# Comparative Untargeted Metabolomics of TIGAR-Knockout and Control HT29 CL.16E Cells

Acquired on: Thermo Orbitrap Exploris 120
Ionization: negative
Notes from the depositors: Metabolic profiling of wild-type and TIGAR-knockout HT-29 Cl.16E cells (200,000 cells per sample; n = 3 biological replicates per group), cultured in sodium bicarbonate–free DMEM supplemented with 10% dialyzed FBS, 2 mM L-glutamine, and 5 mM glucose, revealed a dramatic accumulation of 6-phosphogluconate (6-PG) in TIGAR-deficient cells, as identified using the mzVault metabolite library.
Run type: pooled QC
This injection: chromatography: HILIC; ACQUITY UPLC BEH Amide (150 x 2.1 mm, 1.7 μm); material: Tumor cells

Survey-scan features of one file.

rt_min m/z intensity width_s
5.25 198.0174 5.7e5 2
5.25 352.0450 4.8e5 2
5.25 254.0784 4.0e5 5
5.25 191.0198 3.5e5 8
5.25 234.9138 2.5e5 2
5.25 324.0102 1.6e5 2
5.25 179.0463 1.6e5 5
5.25 323.9892 1.5e5 2
5.25 306.9348 1.3e5 2
5.25 184.0018 1.2e5 2
5.25 383.9555 1.2e5 2
5.25 348.9811 1.1e5 2
5.25 342.0590 1.1e5 2
5.25 210.0885 1.0e5 5
5.25 384.9114 7.1e4 2
5.25 398.9551 4.7e5 1
5.25 380.9445 4.6e5 2
5.25 259.0396 3.6e5 6
5.25 268.0134 3.1e5 2
5.25 196.8949 2.1e5 2
5.25 248.9572 1.8e5 2
5.25 178.8843 1.7e5 2
5.25 172.0616 1.4e5 3
5.25 225.0187 1.4e5 2
5.25 282.9318 1.3e5 2
5.25 175.9465 1.1e5 2
5.25 269.9161 1.1e5 2
5.25 180.9000 9.8e4 2
5.25 368.0385 9.2e4 5
5.25 197.0333 8.8e4 2
5.25 230.9547 6.8e4 2
5.26 260.0414 5.5e5 2
5.26 338.0488 5.1e5 8
5.26 341.0038 3.8e5 1
5.26 346.8927 3.2e5 2
5.26 212.9627 2.4e5 2
5.26 261.0551 2.0e5 10
5.26 270.9318 1.7e5 2
5.26 348.0864 1.4e5 3
5.26 212.9710 1.0e5 2
5.26 248.9836 9.0e4 2
5.26 216.0514 6.9e4 2
5.26 273.0299 6.8e4 19
5.26 288.9400 6.8e4 2
5.26 158.0281 6.8e4 6
5.26 343.0688 4.4e5 3
5.26 183.0775 2.5e5 9
5.26 251.9797 1.8e5 5
5.26 357.1034 1.7e5 4
5.26 283.5557 1.7e5 5
5.26 259.0130 1.7e5 2
5.26 248.9477 1.0e5 1
5.26 292.9195 7.6e4 2
5.27 268.9739 5.2e5 2
5.27 308.9145 3.7e5 3
5.27 328.9405 1.4e5 2
5.27 381.0178 1.4e5 5
5.27 155.0827 9.1e4 9
5.27 306.0665 8.5e4 8
5.27 344.9349 7.2e4 2
5.27 165.0670 7.0e4 13
5.28 290.0883 6.0e5 2
5.28 189.0517 5.0e5 2
5.28 303.0765 1.9e5 3
5.28 380.0149 1.2e5 5
5.28 348.9015 1.0e5 4
5.29 253.9144 5.5e5 4
5.29 254.9114 5.2e5 4
5.29 330.8922 4.2e5 4
5.29 154.9752 2.5e5 5
5.29 356.0059 1.6e5 3
5.29 315.0216 1.3e5 4
5.29 345.0315 1.2e5 4
5.29 234.9043 1.1e5 4
5.29 356.0224 1.1e5 5
5.29 287.0262 9.8e4 3
5.29 155.0463 8.5e4 2
5.29 168.0305 8.4e4 2
5.29 189.0405 8.0e4 2
5.29 354.9733 7.4e4 5
5.29 165.0194 3.6e5 8
5.29 319.0156 2.3e5 7
5.29 209.0092 1.9e5 3
5.29 276.9513 1.4e5 5
5.29 294.9618 1.4e5 5
5.29 312.8814 1.4e5 4
5.29 288.0838 1.0e5 4
5.29 344.0467 8.3e4 4
5.29 396.1144 7.5e4 2
5.29 385.0308 7.0e4 5
5.30 175.9371 6.5e5 4
5.30 196.8855 3.0e5 4
5.30 336.8589 1.5e5 2
5.30 179.8827 8.3e4 1
5.30 176.9170 6.3e5 3
5.30 195.9270 2.8e5 3
5.30 259.8396 2.4e5 2
5.30 254.8945 2.0e5 3
5.30 232.8835 1.9e5 3
5.30 218.9053 1.6e5 3
5.30 285.0107 1.4e5 4
5.30 173.0932 1.0e5 5
5.30 238.8796 8.3e4 2
5.31 356.8805 8.9e4 3
5.32 278.9039 1.2e5 2
5.32 386.9456 9.4e4 2
5.32 311.0286 2.7e5 3
5.32 296.9144 2.0e5 2
5.32 229.0831 1.8e5 2
5.32 236.9472 1.2e5 2
5.32 384.0173 9.5e4 5
5.32 252.9424 7.5e4 4
5.33 160.0382 1.7e5 2
5.33 375.0586 1.5e5 4
5.33 176.9265 1.3e5 2
5.33 210.9919 1.2e5 3
5.33 399.0954 1.1e5 4
5.33 359.1022 9.5e4 4
5.33 259.0130 3.5e5 2
5.33 152.5347 1.9e5 3
5.33 291.9629 1.7e5 1
5.33 188.0530 1.1e5 3
5.33 262.0503 9.9e4 4
5.33 224.9804 8.2e4 2
5.33 161.0219 6.9e4 2
5.34 241.0119 3.7e5 2
5.34 175.0249 3.3e5 2
5.34 240.9755 2.9e5 2
5.34 166.9751 2.0e5 4
5.34 291.0297 1.5e5 4
5.34 238.9870 1.3e5 2
5.34 152.9595 1.2e5 2
5.34 295.0239 9.0e4 4
5.34 342.0240 8.3e4 4
5.34 224.0278 7.2e4 7
5.35 337.0350 4.0e5 5
5.35 215.0674 3.6e5 3
5.35 157.0143 3.1e5 3
5.35 385.9967 1.2e5 3
5.35 182.9538 1.1e5 85
5.35 263.0053 1.1e5 2
5.35 280.0135 1.0e5 4
5.35 262.0031 7.6e4 2
5.35 380.1114 7.2e4 3
5.35 259.0572 3.3e5 4
5.35 350.9991 2.1e5 3
5.35 338.9885 2.0e5 2
5.35 196.8950 1.2e5 3
5.35 238.9055 1.2e5 3
5.35 308.9784 8.1e4 3
5.35 350.9341 6.9e4 2
5.36 268.9160 2.3e5 3
5.36 239.9820 1.3e5 2
5.36 355.0003 9.4e4 3
5.36 178.8844 9.2e4 3
5.36 218.0308 8.7e4 3
5.36 325.0828 7.4e4 4
5.36 150.9803 6.4e5 2
5.36 324.9454 3.7e5 2
5.36 174.9470 3.7e5 3
5.36 216.9576 3.2e5 4
5.36 373.0107 2.8e5 3
5.36 167.9973 2.0e5 3
5.36 285.0820 2.0e5 2
5.36 195.9059 1.7e5 4
5.36 270.9683 1.5e5 5
5.36 195.9923 1.5e5 2
5.36 198.9471 1.4e5 4
5.36 171.0412 1.2e5 3
5.36 182.9746 1.2e5 56
5.36 174.0408 1.0e5 4
5.36 286.0663 7.1e4 2
5.36 319.0253 6.8e4 3
5.37 211.0014 3.2e5 3
5.37 153.0281 2.8e5 3
5.37 242.9912 7.9e4 3
5.37 380.9992 7.4e4 3
5.37 232.9524 6.9e4 4
5.38 378.0247 1.4e5 2
5.38 273.0383 1.2e5 3
5.38 294.9350 1.1e5 3
5.38 307.0244 1.0e5 4
5.38 377.0333 6.1e5 2
5.38 331.0440 1.5e5 9
5.38 251.0051 1.3e5 2
5.39 364.0636 1.1e5 2
5.39 319.0718 1.1e5 4
5.39 284.0978 2.7e5 3
5.39 152.0442 2.4e5 3
5.39 291.1677 1.1e5 2
5.40 250.0211 3.3e5 4
5.40 363.0794 2.0e5 3
5.40 299.0877 1.0e5 2
5.40 168.0181 9.4e4 3
5.40 241.0920 8.3e4 2
5.41 261.1317 3.2e5 2
5.41 237.0075 3.1e5 3
5.41 341.0974 9.6e4 3
5.42 265.9950 7.6e4 4
5.43 211.0256 1.9e5 4
5.43 160.0376 1.1e5 1
5.43 364.0815 1.9e5 3
5.43 193.0151 8.1e4 4
5.44 158.9254 6.3e5 3
5.44 200.9472 4.1e5 3
5.44 198.9583 3.8e5 5
5.44 271.9844 2.5e5 3
5.44 247.9844 1.9e5 6
5.44 218.9467 9.9e4 3
5.44 288.0059 5.2e5 5
5.44 198.9179 1.6e5 3
5.44 167.9974 8.2e4 3
5.44 282.0659 8.2e4 1
5.44 189.9887 8.1e4 4
5.44 378.0969 8.0e4 3
5.45 167.5217 4.3e5 2
5.45 176.5270 4.0e5 2
5.45 259.0573 3.5e5 3
5.45 225.0188 2.8e5 2
5.45 254.0784 2.6e5 2
5.45 179.0463 1.6e5 3
5.45 311.9771 9.4e4 3
5.45 388.0650 9.1e4 2
5.45 287.0177 8.8e4 3
5.46 241.0467 2.9e5 3
5.46 269.9953 2.2e5 5
5.46 353.0293 2.1e5 3
5.46 209.0303 1.8e5 13
5.46 209.0092 1.1e5 3
5.46 239.9914 9.6e4 2
5.46 190.9986 9.0e4 2
5.46 205.0352 7.1e4 4
5.46 152.0024 7.0e4 2
5.46 336.0509 6.0e5 3
5.46 309.0398 4.2e5 5
5.46 218.0129 3.6e5 2
5.46 376.0428 3.6e5 3
5.46 174.9375 1.9e5 2
5.46 150.9803 1.7e5 5
5.46 324.9457 1.5e5 2
5.46 160.0376 1.4e5 1
5.46 254.9913 1.3e5 2
5.46 294.9349 1.2e5 2
5.46 380.0262 6.8e4 3
5.47 391.0211 5.6e5 2
5.47 378.0255 3.3e5 2
5.47 275.0887 3.0e5 3
5.47 228.9577 2.7e5 4
5.47 216.9576 1.9e5 2
5.47 210.9919 1.9e5 3
5.47 294.0148 1.5e5 1
5.47 160.0252 1.5e5 4
5.47 351.1040 1.2e5 2
5.47 240.9576 1.0e5 3
5.47 347.0393 1.0e5 3
5.47 248.0346 9.2e4 7
5.47 363.0582 8.2e4 2
5.47 198.9469 7.5e4 4
5.47 246.9682 3.3e5 4
5.47 204.0152 2.7e5 2
5.47 365.5197 2.0e5 2
5.47 383.1137 1.8e5 5
5.47 315.9971 1.5e5 2
5.47 257.0071 1.2e5 6
5.47 311.1687 9.8e4 4
5.47 203.0818 9.1e4 4
5.47 236.9531 8.9e4 3
5.47 329.0393 8.4e4 3
5.47 303.0482 8.2e4 5
5.47 201.0711 7.3e4 5
5.47 284.0176 7.1e4 3
5.48 228.0641 4.5e5 3
5.48 203.0871 3.6e5 5
5.48 195.0511 3.4e5 4
5.48 286.0503 2.1e5 4
5.48 367.0778 1.7e5 2
5.48 234.0153 1.6e5 3
5.48 201.0516 1.5e5 3
5.48 258.0552 1.4e5 3
5.48 193.0356 1.2e5 5
5.48 286.0676 1.1e5 3
5.48 341.0726 1.1e5 3
5.48 357.1030 9.6e4 3
5.48 196.9035 8.6e4 4
5.48 321.0639 8.2e4 3
5.48 176.8434 7.8e4 2
5.48 177.9911 7.3e4 3
5.48 267.0542 6.8e4 3
5.49 313.9740 5.3e5 2
5.49 171.0065 3.8e5 3
5.49 252.0046 3.1e5 3
5.49 331.0718 3.0e5 3
5.49 368.0836 2.9e5 3
5.49 161.9938 1.3e5 2
5.49 398.1232 1.1e5 2
5.49 275.0343 1.0e5 5
5.49 384.0457 9.8e4 2
5.49 240.0626 9.6e4 3
5.49 268.0578 8.0e4 4
5.49 178.9838 7.9e4 6
5.49 180.0780 7.6e4 3
5.49 150.0422 7.3e4 4
5.49 335.0806 7.2e4 3
5.49 318.0402 6.8e4 5
5.49 318.0944 5.1e5 2
5.49 304.0374 5.0e5 3
5.49 215.0460 4.1e5 3
5.49 243.0624 3.9e5 2
5.49 224.0679 3.7e5 4
5.49 196.9944 3.0e5 5
5.49 252.0628 2.9e5 3
5.49 258.0735 1.5e5 3
5.49 242.0788 1.4e5 3
5.49 388.0132 1.2e5 2
5.49 243.0276 1.1e5 3
5.49 274.0146 9.9e4 3
5.49 256.0399 7.7e4 4
5.49 355.0873 6.9e4 2
5.50 273.0382 6.6e5 3
5.50 154.9474 4.6e5 6
5.50 195.9058 3.2e5 3
5.50 378.1084 2.6e5 2
5.50 232.9527 2.4e5 4
5.50 293.0451 2.1e5 4
5.50 290.0457 2.1e5 4
5.50 325.1845 2.1e5 5
5.50 312.9498 1.7e5 3
5.50 319.0151 1.7e5 4
5.50 352.0450 1.6e5 8
5.50 165.0407 1.3e5 11
5.50 306.9892 1.2e5 2
5.50 192.9112 1.1e5 3
5.50 232.9247 9.1e4 5
5.50 176.8953 9.1e4 4
5.50 260.0713 7.3e4 3
5.50 284.9477 7.0e4 4
5.50 359.0471 6.8e4 4
5.50 211.0015 6.4e5 3
5.50 334.0077 4.7e5 2
5.50 214.9420 3.5e5 4
5.50 214.9962 2.8e5 3
5.50 272.8836 2.7e5 2
5.50 335.9712 2.3e5 1
5.50 324.0507 2.0e5 6
5.50 307.0245 1.8e5 6
5.50 297.0396 1.7e5 2
5.50 270.9681 1.6e5 3
5.50 326.0394 1.4e5 5
5.50 244.0227 1.2e5 4
5.50 310.9299 9.6e4 4
5.50 184.0017 9.0e4 5
5.50 319.0437 7.5e4 3
5.50 342.0241 7.4e4 8
5.50 368.0512 7.2e4 2
5.50 311.0622 7.2e4 4
5.51 312.0256 6.0e5 2
5.51 199.0014 3.9e5 6
5.51 274.8723 3.7e5 1
5.51 328.9374 2.2e5 2
5.51 226.9962 2.2e5 4
5.51 242.9912 2.2e5 3
5.51 325.0348 2.1e5 7
5.51 153.9911 2.1e5 4
5.51 312.8912 2.0e5 2
5.51 301.0330 1.7e5 4
5.51 294.8807 1.6e5 2
5.51 268.9162 1.3e5 3
5.51 174.9374 1.2e5 1
5.51 251.0053 1.1e5 3
5.51 274.0334 1.1e5 4
5.51 386.9550 1.1e5 1
5.51 350.9340 9.8e4 2
5.51 368.9987 8.8e4 1
5.51 308.9240 8.7e4 1
5.51 192.9910 8.6e4 3
5.51 236.9093 7.3e4 6
5.51 261.9524 6.9e4 2
5.52 341.1083 6.0e5 3
5.52 388.9445 5.6e5 4
5.52 351.0234 1.0e5 3
5.52 326.9791 7.1e4 1
5.52 326.9893 3.9e5 3
5.52 353.0290 2.6e5 4
5.52 273.0018 2.3e5 3
5.52 221.0308 1.3e5 5
5.52 297.0033 6.9e4 3
5.53 179.8844 2.0e5 4
5.53 266.9677 1.5e5 3
5.53 321.0401 1.4e5 4
5.53 355.0411 1.3e5 2
5.53 152.0189 1.2e5 3
5.53 181.9861 1.1e5 5
5.53 273.0923 1.0e5 4
5.53 338.9883 9.1e4 4
5.53 238.9067 7.2e4 10
5.54 303.0294 4.1e5 4
5.54 293.5339 3.4e5 3
5.54 152.5347 1.2e5 3
5.54 328.0555 6.8e4 6
5.54 337.0171 3.8e5 4
